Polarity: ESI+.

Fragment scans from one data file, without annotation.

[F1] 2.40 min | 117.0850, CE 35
70.019: 0.02, 70.031: 0.02, 88.050: 0.02, 88.115: 0.02,
89.024: 1.00, 98.011: 0.20, 98.965: 0.37

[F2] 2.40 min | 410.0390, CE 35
279.002: 0.24, 294.029: 0.31, 311.055: 0.19, 322.023: 1.00,
330.115: 0.27, 340.034: 0.23, 364.034: 0.30, 382.044: 0.46,
400.055: 0.30, 401.117: 0.36

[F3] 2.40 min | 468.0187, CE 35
142.939: 1.00, 223.021: 0.15, 241.082: 0.11, 298.053: 0.11,
348.069: 0.54, 370.051: 0.21, 370.091: 0.22, 388.103: 0.13,
394.073: 0.48, 451.147: 0.13

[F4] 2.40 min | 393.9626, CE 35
295.995: 0.45, 297.003: 0.18, 314.005: 1.00, 315.014: 0.47,
332.016: 0.17, 333.930: 0.29, 351.940: 0.95, 352.947: 0.17,
375.951: 0.14, 376.820: 0.19

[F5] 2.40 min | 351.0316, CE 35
136.041: 0.19, 154.002: 0.23, 154.053: 0.82, 176.074: 0.23,
188.042: 0.29, 201.128: 0.22, 261.025: 0.50, 261.043: 0.99,
308.030: 0.50, 308.054: 1.00

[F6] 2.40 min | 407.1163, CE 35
159.028: 0.04, 230.102: 0.03, 231.084: 1.00, 232.087: 0.05,
283.012: 0.03, 308.992: 0.03, 327.003: 0.04, 363.074: 0.05,
364.063: 0.21, 389.003: 0.02

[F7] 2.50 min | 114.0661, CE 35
85.969: 1.00, 96.084: 0.02

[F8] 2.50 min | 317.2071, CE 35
100.073: 0.29, 174.117: 0.54, 202.101: 0.25, 202.113: 0.27,
227.077: 0.20, 227.092: 0.20, 228.096: 0.16, 258.142: 1.00,
276.030: 0.20, 276.048: 0.18

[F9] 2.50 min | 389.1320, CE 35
173.036: 1.00, 174.049: 0.11, 251.086: 0.28, 269.097: 0.08,
299.095: 0.05, 299.117: 0.10, 317.105: 0.23, 317.128: 0.42,
344.122: 0.07, 372.118: 0.06

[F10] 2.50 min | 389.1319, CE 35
173.036: 0.40, 174.049: 0.04, 251.069: 0.02, 269.097: 0.03,
298.092: 0.04, 299.117: 0.04, 316.101: 1.00, 317.105: 0.06,
344.122: 0.03, 372.118: 0.07

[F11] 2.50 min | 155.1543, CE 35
72.991: 1.00

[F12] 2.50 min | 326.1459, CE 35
194.091: 1.00, 195.019: 0.01, 195.046: 0.06

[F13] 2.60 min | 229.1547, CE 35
70.065: 0.31, 124.076: 0.09, 142.086: 1.00, 143.090: 0.05,
170.060: 0.11, 170.081: 0.07, 184.076: 0.04, 185.985: 0.07,
201.010: 0.05, 212.071: 0.05

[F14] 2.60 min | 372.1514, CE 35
196.124: 0.38, 240.115: 0.79, 282.128: 0.32, 313.124: 0.26,
313.148: 1.00, 328.147: 0.62, 328.172: 0.80, 336.141: 0.44,
354.125: 0.71, 354.152: 0.32

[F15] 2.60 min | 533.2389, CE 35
281.132: 0.29, 384.147: 0.21, 412.199: 0.25, 412.234: 0.40,
420.170: 0.19, 436.202: 0.25, 488.237: 0.22, 498.222: 0.18,
515.250: 0.34, 516.234: 1.00

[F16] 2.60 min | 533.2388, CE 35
288.089: 0.63, 384.147: 0.23, 402.159: 0.82, 420.170: 0.21,
488.192: 0.18, 488.237: 0.25, 498.222: 0.18, 515.250: 0.30,
516.184: 0.73, 516.234: 1.00

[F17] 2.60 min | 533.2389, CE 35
281.132: 0.42, 402.125: 0.38, 402.158: 1.00, 412.234: 0.50,
436.164: 0.50, 436.202: 0.79, 515.201: 0.42, 515.250: 0.63,
516.184: 0.57, 516.234: 0.75

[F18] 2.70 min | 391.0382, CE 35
216.032: 0.09, 258.042: 0.11, 272.124: 0.14, 272.957: 0.14,
290.854: 0.11, 290.986: 1.00, 292.939: 0.11, 293.054: 0.10,
302.009: 0.11, 331.867: 0.09

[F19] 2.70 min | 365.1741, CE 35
114.066: 0.11, 138.055: 0.21, 144.102: 0.13, 185.081: 1.00,
189.066: 0.35, 204.087: 0.16, 278.142: 0.16, 302.160: 0.19,
304.157: 0.11, 348.029: 0.12

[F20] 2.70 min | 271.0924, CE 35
122.045: 0.01, 122.092: 0.02, 138.964: 1.00, 139.895: 0.01

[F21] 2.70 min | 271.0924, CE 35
122.060: 0.01, 122.117: 0.02, 139.067: 1.00, 139.929: 0.01,
139.951: 0.01

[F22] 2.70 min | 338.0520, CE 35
189.019: 0.04, 189.030: 0.10, 217.067: 0.02, 259.069: 1.00,
260.069: 0.04, 260.089: 0.13, 291.083: 0.03, 309.095: 0.02

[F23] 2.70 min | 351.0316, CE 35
154.053: 0.36, 174.095: 0.14, 186.015: 0.40, 186.026: 1.00,
261.025: 0.24, 261.043: 0.49, 308.031: 0.25, 308.054: 0.52,
316.112: 0.15, 334.124: 0.23

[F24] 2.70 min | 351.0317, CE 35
154.053: 0.21, 186.015: 0.26, 186.026: 0.66, 261.043: 0.29,
308.031: 0.17, 308.054: 0.35, 316.089: 0.45, 316.112: 0.82,
334.098: 0.56, 334.124: 1.00

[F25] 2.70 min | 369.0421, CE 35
186.026: 0.21, 193.101: 0.17, 261.043: 0.10, 290.068: 0.10,
290.089: 0.17, 307.028: 1.00, 308.030: 0.09, 308.054: 0.18,
352.018: 0.21, 352.046: 0.39

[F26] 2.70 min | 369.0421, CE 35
186.026: 0.10, 193.051: 0.08, 290.068: 0.07, 290.089: 0.12,
307.028: 0.56, 307.051: 1.00, 308.054: 0.11, 323.017: 0.09,
352.018: 0.12, 352.046: 0.22

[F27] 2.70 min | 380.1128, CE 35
150.058: 0.46, 204.065: 0.26, 204.087: 0.20, 204.102: 0.23,
231.061: 1.00, 259.111: 0.15, 291.990: 0.17, 326.080: 0.15,
344.092: 0.35, 362.105: 0.82

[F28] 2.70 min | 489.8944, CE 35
312.954: 0.06, 313.014: 0.06, 315.038: 0.98, 331.024: 0.10,
381.859: 0.26, 382.194: 0.14, 392.925: 0.07, 410.232: 0.10,
435.876: 1.00, 436.211: 0.56

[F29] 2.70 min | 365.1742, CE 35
114.066: 0.09, 130.086: 0.07, 138.055: 0.18, 144.102: 0.13,
185.081: 1.00, 204.087: 0.12, 278.142: 0.17, 304.158: 0.08,
306.101: 0.10, 348.030: 0.12

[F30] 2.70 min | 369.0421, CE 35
186.026: 0.19, 193.051: 0.18, 290.068: 0.11, 290.089: 0.21,
307.028: 1.00, 308.054: 0.19, 323.017: 0.18, 351.097: 0.14,
352.018: 0.26, 352.046: 0.48

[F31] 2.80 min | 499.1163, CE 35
223.026: 0.05, 298.040: 0.04, 328.124: 0.04, 352.075: 0.04,
378.110: 0.04, 424.100: 1.00, 424.129: 0.06, 425.065: 0.06,
425.103: 0.09, 481.125: 0.09

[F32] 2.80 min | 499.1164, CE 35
271.081: 0.15, 289.040: 0.03, 328.124: 0.04, 352.075: 0.05,
378.110: 0.04, 424.063: 0.60, 424.100: 1.00, 424.129: 0.05,
425.065: 0.06, 427.111: 0.04

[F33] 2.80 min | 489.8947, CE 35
315.039: 1.00, 328.102: 0.06, 381.859: 0.07, 382.193: 0.06,
393.034: 0.09, 410.231: 0.05, 411.021: 0.05, 435.877: 0.37,
436.211: 0.22, 473.084: 0.05

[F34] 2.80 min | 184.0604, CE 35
165.120: 0.01, 165.967: 1.00, 166.930: 0.02, 166.972: 0.02

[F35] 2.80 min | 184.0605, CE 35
165.955: 1.00, 166.898: 0.02, 166.997: 0.02

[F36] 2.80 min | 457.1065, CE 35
280.964: 0.08, 281.074: 1.00, 282.078: 0.08, 298.974: 0.24,
299.085: 0.10, 316.985: 0.05, 359.967: 0.05, 360.024: 0.15,
378.035: 0.17, 439.979: 0.05

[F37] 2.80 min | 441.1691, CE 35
182.117: 0.34, 200.128: 0.03, 285.069: 0.07, 304.154: 0.10,
320.149: 1.00, 321.152: 0.12, 361.959: 0.03, 397.169: 0.03,
423.158: 0.24, 424.161: 0.03

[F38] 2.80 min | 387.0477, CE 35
210.113: 0.17, 305.031: 0.15, 317.031: 0.18, 330.026: 0.17,
335.041: 0.41, 344.041: 0.26, 348.036: 0.48, 361.068: 0.17,
362.052: 1.00, 387.047: 0.23

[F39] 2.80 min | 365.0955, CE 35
138.055: 0.05, 170.081: 0.04, 183.051: 1.00, 184.055: 0.05,
185.081: 0.04, 189.066: 0.11, 189.102: 0.04, 190.086: 0.03,
204.087: 0.03, 348.122: 0.06

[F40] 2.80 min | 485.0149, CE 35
272.131: 0.06, 302.971: 0.46, 318.966: 0.48, 320.981: 0.89,
336.976: 1.00, 338.992: 0.08, 354.986: 0.09, 387.024: 0.24,
387.048: 0.12, 404.027: 0.06

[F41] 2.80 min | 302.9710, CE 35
114.066: 0.05, 116.071: 0.05, 127.039: 0.03, 128.071: 0.13,
198.087: 0.07, 258.061: 0.06, 259.094: 0.04, 280.013: 0.04,
284.960: 0.11, 302.970: 1.00

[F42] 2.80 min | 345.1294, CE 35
125.071: 0.07, 152.070: 0.03, 170.042: 0.05, 170.081: 0.03,
213.087: 0.12, 232.140: 0.03, 257.113: 1.00, 258.117: 0.08,
327.979: 0.05, 328.102: 0.07

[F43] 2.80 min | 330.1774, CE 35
114.066: 0.90, 154.050: 0.57, 169.061: 0.51, 187.071: 0.21,
217.118: 1.00, 261.982: 0.17, 271.093: 0.19, 287.080: 0.17,
312.071: 0.24, 314.124: 0.20

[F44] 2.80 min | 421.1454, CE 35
167.073: 1.00, 168.077: 0.06, 360.007: 0.09, 360.036: 0.16,
361.010: 0.14, 361.039: 0.24, 375.001: 0.05, 378.016: 0.11,
378.047: 0.19, 379.051: 0.26

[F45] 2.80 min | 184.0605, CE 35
165.992: 1.00, 166.910: 0.02

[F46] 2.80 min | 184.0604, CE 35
166.010: 1.00

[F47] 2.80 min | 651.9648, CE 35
433.006: 0.21, 506.063: 0.30, 525.078: 0.04, 560.870: 1.00,
561.929: 0.13, 578.879: 0.41, 579.882: 0.04, 579.941: 0.05,
633.917: 0.72, 634.916: 0.08

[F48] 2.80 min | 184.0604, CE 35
166.034: 1.00

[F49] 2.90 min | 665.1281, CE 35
215.021: 0.03, 344.043: 1.00, 345.046: 0.06, 345.073: 0.12,
473.063: 0.04, 473.107: 0.06, 491.073: 0.05, 491.119: 0.08,
647.065: 0.03, 647.134: 0.04

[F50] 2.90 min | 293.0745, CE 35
130.050: 0.02, 161.032: 1.00, 161.071: 0.03, 162.036: 0.04,
206.998: 0.01, 224.000: 0.02, 225.008: 0.01, 246.043: 0.02,
247.110: 0.02, 274.092: 0.03

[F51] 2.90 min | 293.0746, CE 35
161.036: 1.00, 162.040: 0.04, 206.991: 0.04, 207.004: 0.04,
223.993: 0.06, 224.007: 0.06, 248.027: 0.03, 248.043: 0.03,
274.083: 0.04, 274.101: 0.04

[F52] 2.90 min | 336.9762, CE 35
160.076: 0.02, 162.055: 0.05, 235.049: 0.03, 272.992: 0.01,
274.992: 0.01, 301.049: 0.06, 309.086: 0.02, 318.966: 0.04,
319.059: 0.02, 336.976: 1.00

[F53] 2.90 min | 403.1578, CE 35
227.085: 0.03, 227.125: 1.00, 228.129: 0.07, 261.988: 0.03,
284.110: 0.06, 351.036: 0.04, 364.031: 0.10, 369.047: 0.07,
378.022: 0.04, 382.042: 0.04

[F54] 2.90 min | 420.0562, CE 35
167.073: 0.11, 360.007: 1.00, 361.010: 0.09, 361.039: 0.17,
379.019: 0.10, 379.051: 0.17, 384.017: 0.08, 384.048: 0.13,
402.026: 0.11, 402.060: 0.18

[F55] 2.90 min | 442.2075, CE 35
266.141: 0.05, 266.175: 1.00, 267.084: 0.05, 267.179: 0.08,
279.075: 0.06, 285.069: 0.31, 303.083: 0.04, 309.069: 0.08,
327.079: 0.04, 382.022: 0.17

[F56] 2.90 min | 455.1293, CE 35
130.050: 0.12, 132.044: 1.00, 150.055: 0.35, 152.071: 0.11,
279.097: 0.11, 286.139: 0.10, 299.085: 0.15, 326.087: 0.45,
366.049: 0.12, 384.060: 0.15

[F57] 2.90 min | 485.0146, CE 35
302.970: 0.47, 309.021: 0.22, 318.965: 0.51, 320.981: 0.85,
327.032: 0.28, 336.976: 1.00, 351.105: 0.09, 387.024: 0.10,
387.047: 0.13, 404.884: 0.10

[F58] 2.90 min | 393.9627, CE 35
218.042: 0.13, 295.995: 0.19, 314.006: 1.00, 315.011: 0.13,
332.016: 0.32, 333.930: 0.18, 334.938: 0.12, 351.940: 0.69,
352.948: 0.28, 376.820: 0.10

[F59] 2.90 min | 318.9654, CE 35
116.071: 0.06, 185.985: 0.10, 202.082: 0.16, 238.986: 0.09,
256.129: 0.04, 277.997: 0.04, 295.000: 0.06, 300.954: 0.08,
302.135: 0.16, 318.965: 1.00

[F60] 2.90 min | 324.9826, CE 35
142.939: 1.00, 149.071: 0.10, 150.055: 0.79, 174.055: 0.04,
192.065: 0.03, 209.090: 0.05, 227.064: 0.07, 244.060: 0.04,
245.126: 0.04, 283.047: 0.04
